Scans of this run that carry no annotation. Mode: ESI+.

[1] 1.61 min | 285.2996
{"mz": [95.0855,97.0639,103.0755,109.1011,110.1035,117.0943,125.0943,127.1090,131.1049,133.0840,136.1125,139.1106,149.1325,150.1344,159.1361,163.1459,173.1537,177.1438,185.1550,187.1661,191.1792,201.1867,205.1805,209.1872,215.1974,243.2316,247.2437,265.2513], "i": [17,24,100,19,18,46,29,19,23,22,19,35,24,28,25,30,18,18,21,40,40,30,21,50,28,35,27,45]}

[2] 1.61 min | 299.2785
{"mz": [95.0839,103.0761,104.0799,109.1014,111.0778,111.1197,117.0909,128.1467,138.1310,139.1118,149.1373,159.1376,167.1412,171.1324,179.1819,201.1782,202.9785,205.1797,220.2026,229.2178,239.2367,240.2435,246.2372,257.2468,258.2501,275.2575,276.2638,297.1979], "i": [7,4,4,8,4,6,4,4,5,4,6,6,4,5,4,4,4,4,4,4,25,6,4,100,15,27,8,4]}

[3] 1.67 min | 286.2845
{"mz": [95.0887,95.8988,101.0599,103.0759,109.1004,117.0920,117.1428,118.0959,125.0960,131.1056,135.1167,139.1085,145.1231,169.1444,173.1485,174.9570,177.1492,187.1715,201.1863,229.2176,234.2051,244.2278,247.2382,249.2602,255.0788,261.0801,284.2610,286.2809], "i": [21,25,31,40,25,34,22,22,54,29,37,38,35,21,41,21,29,30,30,34,23,22,35,22,23,25,22,100]}

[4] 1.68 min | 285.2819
{"mz": [95.0867,101.0604,103.0750,107.0852,109.0995,111.0826,111.1143,117.0895,121.1027,135.1147,137.1362,139.1111,145.1236,149.1316,153.1272,159.1360,167.1442,173.1595,177.1625,191.1728,201.1883,224.2065,229.2148,243.2308,247.2375,248.2425,265.2462,285.2786], "i": [5,11,19,9,5,6,7,11,5,7,7,8,5,6,6,12,6,4,8,5,8,5,10,5,6,4,5,100]}

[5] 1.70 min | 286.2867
{"mz": [89.0595,95.0848,97.0999,99.0808,103.0749,105.0863,109.1003,117.0921,121.0995,123.1187,131.1049,135.1157,138.9641,149.1305,151.1422,153.1236,159.1366,167.1420,173.1578,177.1624,178.1694,187.1677,209.1934,215.1994,219.1948,244.8851,248.2428,265.2523], "i": [31,29,55,35,100,29,29,68,33,29,45,97,31,29,31,52,32,56,31,37,29,35,29,77,29,32,43,45]}

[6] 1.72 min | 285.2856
{"mz": [101.0557,103.0754,107.0861,109.0993,111.1168,117.0905,122.1047,125.0939,125.1331,131.1075,139.1125,163.1447,167.1429,173.1544,181.1942,182.1616,191.1728,195.1738,201.1851,205.1712,215.1980,229.2180,233.2135,243.2335,247.2410,251.2447,261.2386,265.2512], "i": [37,79,57,60,36,54,51,71,49,73,77,56,50,61,56,39,47,53,100,56,51,74,43,80,84,39,37,46]}

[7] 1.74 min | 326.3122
{"mz": [95.0845,103.0768,109.1008,111.1176,117.0881,123.1160,137.1317,139.1131,151.1438,166.1711,177.1597,187.1651,215.2011,249.2581,267.2666,268.2705,285.2776,286.2827,287.2841,303.2864,304.2910], "i": [6,4,9,3,6,5,8,5,3,3,4,4,4,4,18,8,100,20,4,27,9]}

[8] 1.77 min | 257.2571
{"mz": [97.1024,101.0577,103.0759,109.1025,111.0814,121.1015,123.1151,131.1057,132.1111,135.1169,139.1124,145.1230,146.1274,149.1294,152.9465,153.1298,159.1353,163.1485,167.1443,173.1536,181.1567,187.1692,201.1866,205.1760,213.9256,216.2019,219.2121,229.9286], "i": [40,31,100,55,72,36,45,60,35,41,54,42,47,69,30,48,87,34,31,53,40,41,61,45,37,34,61,31]}

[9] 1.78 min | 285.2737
{"mz": [95.0887,103.0743,115.0771,117.0910,119.0853,125.0953,129.9967,135.1206,139.1146,149.0523,154.1345,157.1226,159.1379,171.1386,177.1636,195.1744,201.1833,208.1235,209.1854,215.1691,215.1983,219.2041,229.2160,240.2343,243.2283,244.2332,264.9428,285.2775], "i": [8,24,6,17,7,7,6,14,11,6,6,6,10,6,7,9,9,7,10,8,13,7,12,8,12,10,7,100]}

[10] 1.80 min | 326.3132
{"mz": [109.1017,123.1145,137.1317,153.1276,163.1479,209.1889,215.2040,247.2419,249.2598,267.2665,268.2689,285.2776,286.2806,287.2812,303.2874,304.2914], "i": [5,4,5,4,6,4,3,4,5,15,4,100,30,6,21,4]}

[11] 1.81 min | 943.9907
{"mz": [748.6874,943.9857], "i": [10,100]}

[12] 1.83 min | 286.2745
{"mz": [101.0592,103.0761,109.1008,111.1183,115.0746,117.0902,121.1038,125.0962,129.0870,131.1027,135.1159,139.1095,140.9988,145.1215,150.1344,159.1477,163.1457,173.1505,174.1585,187.1661,191.1818,201.1874,215.1983,229.2105,243.2288,247.2358,265.2510,267.1772], "i": [17,100,30,29,18,36,33,34,20,17,23,27,19,27,20,18,27,77,18,37,18,37,31,21,37,31,26,18]}

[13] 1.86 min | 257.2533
{"mz": [95.0836,97.0627,97.1023,101.0603,103.0754,105.0415,111.0797,115.0768,117.0906,121.1004,125.0975,135.1161,139.1090,145.1212,149.1290,153.1275,163.1442,165.0836,167.1417,173.1545,177.1551,181.1605,191.1682,195.1722,201.1826,219.2134,237.2174,253.2531], "i": [22,18,19,21,100,13,23,14,60,35,22,28,22,24,30,20,36,14,34,40,18,18,16,15,19,26,35,17]}

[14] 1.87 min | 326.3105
{"mz": [95.1197,97.0647,101.0577,103.0763,109.0982,113.0964,125.0970,127.1091,131.1087,138.1287,153.1261,167.1782,171.1386,173.1519,182.9514,189.1833,192.1922,201.1852,215.2012,229.2147,249.1503,267.2676,268.2695,269.2747,285.2785,286.2825,303.2848,304.2894], "i": [4,7,4,4,8,4,4,4,4,4,6,4,4,4,4,4,5,4,4,5,4,27,6,4,100,24,26,11]}

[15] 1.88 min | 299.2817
{"mz": [95.0845,101.0557,103.0723,117.0904,131.1067,135.1170,140.1502,149.1334,150.1344,151.1456,163.1530,173.1524,187.1624,195.1749,196.1734,201.1845,213.0774,221.2273,233.2082,237.2208,239.2351,240.2372,257.2465,258.2503,259.2509,275.2544,276.2599,289.2612], "i": [9,4,3,5,4,5,3,3,6,3,4,4,3,3,3,6,3,4,5,5,22,11,100,30,5,17,8,4]}

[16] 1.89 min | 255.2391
{"mz": [89.0629,97.1019,101.0588,103.0758,107.0881,109.1023,117.0904,123.1160,125.0968,125.1327,131.1022,133.0863,135.1183,139.1118,145.1220,149.1370,153.1288,159.1352,171.1698,173.1524,187.1678,205.1854,213.9186,219.2077,220.2133,221.2306,223.0856,239.2339], "i": [38,29,28,100,27,53,33,45,40,32,50,33,69,31,45,33,28,45,28,41,49,29,46,46,56,28,29,28]}

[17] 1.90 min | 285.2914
{"mz": [97.0642,103.0729,107.0862,109.1001,111.0799,115.0737,117.0917,121.1008,123.1153,131.1025,135.1146,139.1108,143.1030,149.1326,153.1283,159.1371,163.1467,167.1439,173.1523,191.1778,195.1763,201.1810,215.2008,216.1998,229.2137,247.2361,248.2496,283.1509], "i": [27,100,23,23,23,21,54,71,29,20,35,28,19,42,34,26,19,21,21,20,28,23,83,23,19,39,24,21]}

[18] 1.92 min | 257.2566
{"mz": [95.0848,103.0759,107.0891,111.0803,111.1120,117.0894,118.0924,121.1006,123.1137,124.0457,127.1450,139.1108,140.9587,145.1207,149.1292,151.1471,157.1251,159.1376,163.1475,164.1526,173.1526,177.1651,187.1643,201.1861,213.2283,221.1153,237.2199,240.0680], "i": [78,100,64,30,31,57,43,28,62,35,28,61,31,54,49,58,31,66,49,34,46,30,31,34,30,31,36,30]}

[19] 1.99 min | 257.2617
{"mz": [93.0754,97.0984,103.0753,110.9772,111.1163,112.1195,117.0905,118.0957,121.0996,125.0963,131.1059,135.1202,139.1110,149.1310,150.1320,153.1337,153.1629,161.0949,173.1541,181.1621,187.1674,189.0438,198.9118,199.1783,201.1877,215.1983,237.2208,241.2091], "i": [36,36,100,39,51,36,68,64,34,68,71,41,63,75,37,49,56,41,69,37,92,34,34,34,36,56,41,41]}

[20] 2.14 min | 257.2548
{"mz": [93.0705,103.0420,103.0746,107.0858,109.1014,111.0807,115.0734,117.0908,121.0996,123.1141,125.0944,131.1084,135.1149,139.1106,145.1212,149.1295,159.1360,160.1425,163.1508,167.1385,177.0460,187.1689,197.1548,211.0623,215.1982,219.1869,220.2116,235.0334], "i": [20,20,80,20,34,46,67,100,19,42,18,44,69,29,70,19,44,18,25,30,20,41,22,20,28,30,31,22]}

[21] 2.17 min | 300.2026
{"mz": [95.0828,103.0735,107.0438,113.0943,118.0937,123.1108,127.1450,137.0581,138.1380,149.1349,156.0156,173.1552,177.1122,212.0860,219.0536,222.2431,239.2333,257.2464,258.2500,259.2536,265.2471,268.0667,275.2595,276.2624,277.2703,286.1060,298.1653,298.2763], "i": [7,5,5,4,4,4,4,6,5,9,6,5,5,5,5,7,16,100,41,5,5,5,24,22,5,5,5,5]}

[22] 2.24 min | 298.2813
{"mz": [101.0577,103.0731,105.0741,109.0980,110.1035,123.1153,137.0513,141.0933,141.1665,173.1551,187.1644,189.0029,191.1738,195.1750,198.0799,219.2120,221.2293,231.0334,235.2408,237.2220,239.2367,240.2393,257.0417,257.2466,258.2529,275.2567,276.2582,281.1272], "i": [6,11,6,6,7,11,6,6,6,6,6,6,7,7,6,6,6,8,6,9,33,6,6,100,36,41,28,7]}

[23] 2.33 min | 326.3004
{"mz": [111.0799,111.1155,123.1196,125.1309,145.1207,161.0646,166.0045,174.1584,177.1095,181.1594,187.1679,210.1851,215.0670,220.1024,251.0494,266.2503,267.2671,268.2710,269.2667,283.0504,283.2679,285.2782,286.2825,287.2795,288.0462,303.2909,304.0924,308.0855], "i": [5,9,6,7,6,7,5,5,5,5,5,5,6,5,5,5,65,23,5,5,5,100,28,7,5,27,6,5]}

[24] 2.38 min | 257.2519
{"mz": [97.0607,101.0676,103.0763,113.0561,117.0900,121.1005,123.1174,125.0967,125.1307,129.0937,131.1056,135.1135,137.0605,138.1356,139.1107,149.1297,159.1371,167.1438,168.9168,173.1535,177.1537,181.1599,182.1642,188.1664,195.1812,199.1717,215.1990,219.2057], "i": [32,32,59,32,100,38,35,90,35,35,97,59,35,32,46,63,46,90,35,57,35,38,53,40,40,37,37,38]}

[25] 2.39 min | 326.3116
{"mz": [101.0596,102.0594,107.0499,109.1001,111.0778,114.1305,115.0733,123.1151,125.0965,129.1208,137.1342,139.1494,159.1367,187.1686,188.1673,201.1838,202.1862,215.2008,233.0715,243.2388,249.2564,267.2670,268.2711,285.2786,286.2800,287.2890,303.2856,304.2929], "i": [3,3,4,6,4,4,4,4,4,4,6,4,5,6,3,6,4,6,4,4,4,22,6,100,24,7,23,5]}

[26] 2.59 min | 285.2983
{"mz": [89.0590,95.0817,99.0411,103.0751,107.0848,109.1022,111.0840,121.1035,125.0943,132.1132,135.1171,140.1194,143.1076,145.1219,149.1298,153.1268,153.9660,157.1193,159.1350,173.1548,192.1865,215.1998,243.2289,247.2303,265.1444,265.2537,267.2776,283.1530], "i": [28,33,30,70,28,30,38,61,51,34,45,36,29,30,42,55,34,28,50,34,30,42,28,50,34,29,28,100]}

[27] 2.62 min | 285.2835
{"mz": [95.0828,97.0979,103.0757,109.1011,111.0798,117.0904,121.1027,125.0946,130.0941,133.9639,135.1170,137.1268,145.1246,163.0793,177.1615,208.0316,213.1121,215.1985,223.2041,229.2175,243.2263,246.0749,247.2438,249.0812,258.0753,261.2502,265.2508,283.1128], "i": [52,50,50,86,90,81,50,52,48,52,57,48,90,52,55,62,90,100,50,52,81,52,79,52,52,55,81,88]}

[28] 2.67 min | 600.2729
{"mz": [102.0494,155.0534,161.0948,167.0769,178.9743,189.0492,192.0736,204.0705,205.0800,219.1005,224.0397,234.0833,234.1228,249.1108,250.1163,251.1271,265.1049,267.1217,267.2648,269.1237,270.1327,277.0979,281.1036,319.1085,321.2323,365.9366,391.0358,415.2480], "i": [11,9,9,9,8,8,11,8,9,8,8,8,9,100,30,9,10,42,8,9,8,9,8,8,8,9,8,9]}

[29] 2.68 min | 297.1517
{"mz": [99.0432,103.0739,109.0608,115.0530,117.0911,123.1174,125.1331,130.0805,131.1052,136.0893,167.0744,169.1055,178.1508,212.0859,227.0555,239.2374,240.2361,241.0840,253.0790,257.2449,258.2511,263.1207,267.0873,274.0978,275.2577,276.0961,279.1361,295.1564], "i": [6,6,6,7,10,8,6,6,6,6,7,7,7,7,6,14,6,6,6,100,30,6,6,6,39,7,16,10]}

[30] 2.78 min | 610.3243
{"mz": [117.0438,133.0852,221.1448,233.0746,255.0120,267.1558,268.1595,269.1795,291.1216,309.1863,311.2982,325.0996,366.1342,435.1723,441.3062,490.2828,503.0566,526.0922,531.6704,587.1315,591.3435,592.3560,608.2405,608.3835,610.3156], "i": [32,32,32,37,51,87,38,44,30,22,27,30,22,22,32,33,33,30,33,37,65,32,25,57,100]}

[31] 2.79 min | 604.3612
{"mz": [99.0418,125.0580,130.0578,148.0612,173.0791,177.1102,178.1110,206.0920,219.1153,287.1408,291.1283,307.1580,323.1523,349.1770,366.0432,393.2210,398.7797,435.1465,437.2494,446.1433,473.5454,481.2693,587.2567,587.3256,588.3287,591.3625,602.1605,604.3524], "i": [10,8,8,8,7,11,7,7,8,10,9,7,8,7,8,8,7,7,7,9,7,7,7,100,35,8,7,91]}

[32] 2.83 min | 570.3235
{"mz": [116.0780,125.0597,149.0232,167.0667,177.0566,177.1121,189.0876,205.1541,211.0998,214.1758,219.0860,223.1005,285.2826,286.1160,305.1452,311.2920,327.1749,346.0313,361.1665,405.1895,415.0214,463.2404,480.9858,504.1275,533.1201,537.0016,549.3537,568.3593], "i": [54,59,46,54,46,46,46,49,49,49,56,46,100,49,59,49,46,51,54,54,63,54,51,56,51,51,56,46]}

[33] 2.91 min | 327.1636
{"mz": [89.0590,113.1386,122.0376,122.0717,123.1240,125.1347,135.0799,137.0580,137.1303,138.0608,139.1492,151.1445,163.0742,163.1337,177.0829,202.0861,223.2132,235.1491,242.1485,267.2653,275.1553,285.2777,286.2822,287.2824,295.1309,303.2899,308.1866,325.1981], "i": [9,10,9,9,9,11,16,28,8,9,9,9,14,32,9,9,10,9,9,11,11,100,13,13,27,50,9,14]}

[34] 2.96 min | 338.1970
{"mz": [114.0901,123.0747,135.0822,155.1005,169.0590,170.2061,177.1120,178.1216,188.1062,189.1339,191.0472,197.1085,201.0344,208.1349,210.1192,222.1392,254.1396,259.1144,263.1442,265.1628,277.0955,277.2271,293.2012,295.8968,309.1926,310.0778,329.1863,329.6879], "i": [35,43,37,32,32,37,41,32,38,33,33,35,33,35,37,33,33,37,40,37,51,32,33,32,35,38,100,51]}

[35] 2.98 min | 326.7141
{"mz": [111.1154,117.0939,127.1090,136.0081,143.1029,176.9718,193.1248,199.1753,209.0997,221.0914,232.1254,250.2592,265.2398,267.2672,268.2686,271.0156,285.2788,286.2777,296.1875,299.1237,303.2874,304.2920,307.1555,311.1260,312.1361,316.1812,318.1943,325.1302], "i": [7,7,6,6,6,8,6,9,7,6,7,7,7,52,9,7,100,33,8,7,15,10,8,14,9,8,15,7]}

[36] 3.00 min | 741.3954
{"mz": [95.0502,111.0421,133.0679,163.0793,201.0935,265.1012,314.9580,331.2148,375.0596,401.1493,423.2062,452.1685,483.2292,545.1823,603.1992,604.2057,609.6724,669.8860,720.4031,721.4160,737.4261,738.4371,739.4231,741.3895], "i": [3,3,3,4,3,4,3,4,3,3,3,3,4,3,6,4,3,3,2,2,3,4,2,100]}

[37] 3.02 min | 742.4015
{"mz": [95.0479,131.0869,152.9735,169.0331,177.1120,200.0996,226.0530,232.0830,262.1540,266.1057,308.9934,313.1311,367.2042,388.0732,401.2091,453.2896,563.2060,590.6436,603.1910,604.2109,623.1628,666.4481,721.4141,723.4368,724.4322,740.4729], "i": [74,65,65,68,71,61,61,77,61,65,68,68,65,74,61,61,68,77,77,52,61,74,65,94,84,100]}

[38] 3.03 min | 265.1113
{"mz": [91.0457,109.1002,115.0526,116.0629,117.0689,145.0635,149.1033,156.0627,161.1277,165.0580,173.0591,174.0657,179.0781,184.9683,190.0595,191.1050,203.0677,205.0855,206.0868,209.1149,217.0889,218.0865,223.1015,229.1514,247.0708,249.1453,263.0787,263.1243], "i": [12,13,26,11,17,21,12,13,11,11,61,17,11,12,24,13,15,100,14,22,36,20,17,11,12,13,12,28]}

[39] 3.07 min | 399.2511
{"mz": [100.0528,122.0652,133.0875,134.0905,177.1103,217.0988,229.0370,243.1179,261.1334,274.1505,281.0370,296.1499,303.1328,325.7917,349.1808,382.2195,382.7245,383.2202,384.2408,385.8362,390.7312,391.1852,391.2314,393.2084,393.3038,393.7097,397.2143,397.6886], "i": [8,8,18,9,9,8,8,17,9,8,8,15,11,8,10,47,10,17,13,8,28,12,34,100,9,37,9,8]}

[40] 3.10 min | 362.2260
{"mz": [90.0638,102.0654,105.0331,124.0811,133.0850,142.0891,146.0937,151.0957,155.0997,163.0742,164.0795,171.1099,177.1122,193.1249,199.1251,200.1277,204.0790,221.1383,231.1404,241.1379,243.1489,268.1984,296.1739,309.1938,322.3415,325.2034,327.1603,343.1555], "i": [10,11,28,22,58,11,23,11,26,43,17,10,100,10,37,11,12,63,10,11,48,10,11,11,11,11,13,17]}

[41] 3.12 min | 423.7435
{"mz": [153.0891,177.1112,186.0921,197.0402,218.0952,222.1185,241.1997,252.1258,263.1547,274.1411,305.1621,326.7397,379.1986,382.2152,393.2059,393.7114,404.2320,404.7317,412.7480,413.2465,413.7406,414.7598,415.2234,415.7252,416.2266,417.2476,421.1776,421.2538], "i": [6,9,6,7,6,7,6,10,11,14,9,6,7,7,8,10,10,15,25,16,6,10,100,55,17,12,6,13]}

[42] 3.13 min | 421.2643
{"mz": [99.0550,107.0705,133.0870,147.0758,192.0185,233.0770,238.1464,252.1273,259.1208,274.1331,285.1682,296.1513,318.1661,371.2268,404.2318,404.2933,404.7295,405.2348,406.2557,412.7460,413.2480,414.3531,414.7594,415.2250,415.2743,415.7246,416.2238,419.2103], "i": [8,7,10,7,7,7,7,17,7,9,7,15,14,11,36,7,7,12,12,67,36,7,11,100,12,17,7,7]}

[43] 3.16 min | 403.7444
{"mz": [117.0739,133.0845,175.0910,177.1157,188.0963,190.1167,199.1248,221.1398,222.1391,232.1381,234.9844,241.1317,254.1363,276.1521,367.2078,384.2334,384.7363,392.7455,393.2076,393.2469,393.7544,394.2464,395.2269,395.7262,396.2298,396.7359,401.7581,403.7398], "i": [7,28,12,7,6,6,7,7,7,8,6,7,16,11,9,25,12,40,12,24,16,10,100,50,21,8,9,39]}

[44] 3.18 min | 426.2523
{"mz": [132.0763,133.0862,155.1029,177.1124,219.1208,221.1394,226.1187,229.1242,241.1356,257.2507,263.1454,276.1456,282.1779,285.1597,304.1408,305.1593,309.1855,329.1860,361.1563,382.2213,382.7175,407.2304,415.2570,415.9207,417.2400,421.8739,423.2389,424.1906], "i": [29,85,71,78,53,61,28,28,65,42,47,35,28,100,34,42,28,35,31,49,33,29,48,32,33,33,63,31]}

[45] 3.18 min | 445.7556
{"mz": [133.0846,177.1093,185.1305,197.1128,233.0769,234.0813,263.1528,274.1402,297.0230,305.1558,318.1573,360.7144,384.7044,393.2019,426.2405,426.7516,434.7557,435.2216,435.2596,435.7637,436.7607,437.2373,437.7369,438.2458,438.7318,443.2757,443.7726,445.7499], "i": [8,19,8,8,44,15,8,11,8,7,8,8,9,8,36,10,26,11,15,14,8,100,24,17,10,15,19,49]}

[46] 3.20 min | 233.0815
{"mz": [101.0576,105.0272,121.1028,147.0806,179.0781,210.9495,222.0978,233.0780], "i": [4,4,5,4,4,4,5,100]}

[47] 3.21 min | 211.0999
{"mz": [99.0432,105.0326,106.0349,126.0979,133.1000,147.0830,149.0593,150.0598,151.0715,153.0916,155.0312,180.0852,181.0630,191.1077,193.0835,193.1304], "i": [6,41,6,7,6,8,100,15,7,7,8,7,9,6,6,6]}

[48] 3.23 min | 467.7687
{"mz": [121.0262,121.0458,133.0860,166.0864,177.1090,208.0947,217.1083,259.0855,263.1514,283.0744,285.1664,296.1601,329.1865,432.2892,448.2626,450.3017,456.7697,457.2737,457.7767,459.2481,459.7514,460.2507,461.2563,462.2307,465.2453,465.2818,465.7841,467.7628], "i": [10,11,25,9,14,9,9,10,15,14,13,16,9,12,19,13,88,56,11,100,37,16,14,10,17,51,24,82]}

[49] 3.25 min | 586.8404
{"mz": [95.0498,115.0797,159.1000,195.1314,247.0949,335.0431,361.1450,393.2145,409.2266,467.2196,504.4709,536.4070,546.3295,556.8026,567.3311,568.3287,575.8453,576.3447,576.8403,576.9291,578.3209,578.6878,578.8192,579.3265,579.8303,583.7878,584.3555,584.8550], "i": [11,14,11,13,13,12,13,19,12,12,13,13,11,16,15,12,100,30,31,17,91,12,44,25,18,14,59,58]}

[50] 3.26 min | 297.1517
{"mz": [95.0459,107.0487,109.1008,111.1133,117.0933,123.1209,131.1074,135.1131,137.1303,139.1141,149.1352,151.0737,163.1470,165.1576,179.1738,193.1225,201.1794,211.0776,229.0791,237.0901,239.2359,257.2465,258.2498,275.0663,275.2571,276.2595,279.1350,280.1335], "i": [6,5,10,5,9,6,5,6,5,9,5,6,6,5,5,5,7,9,6,9,21,100,17,7,34,16,7,5]}

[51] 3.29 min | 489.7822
{"mz": [133.0840,151.0981,162.0652,207.0549,233.0701,238.0942,252.0046,285.1682,307.1229,379.1196,386.2149,415.2255,446.2228,458.7919,469.3535,470.2668,478.7864,479.2877,479.7784,481.2608,481.7632,482.2592,482.7791,486.0242,486.8021,487.2979,487.7990], "i": [19,16,17,16,19,21,17,17,17,17,16,18,25,20,16,36,72,36,16,80,59,29,29,16,18,100,49]}

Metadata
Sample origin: Homo sapiens
MS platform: maXis
Material: skin swab
Project: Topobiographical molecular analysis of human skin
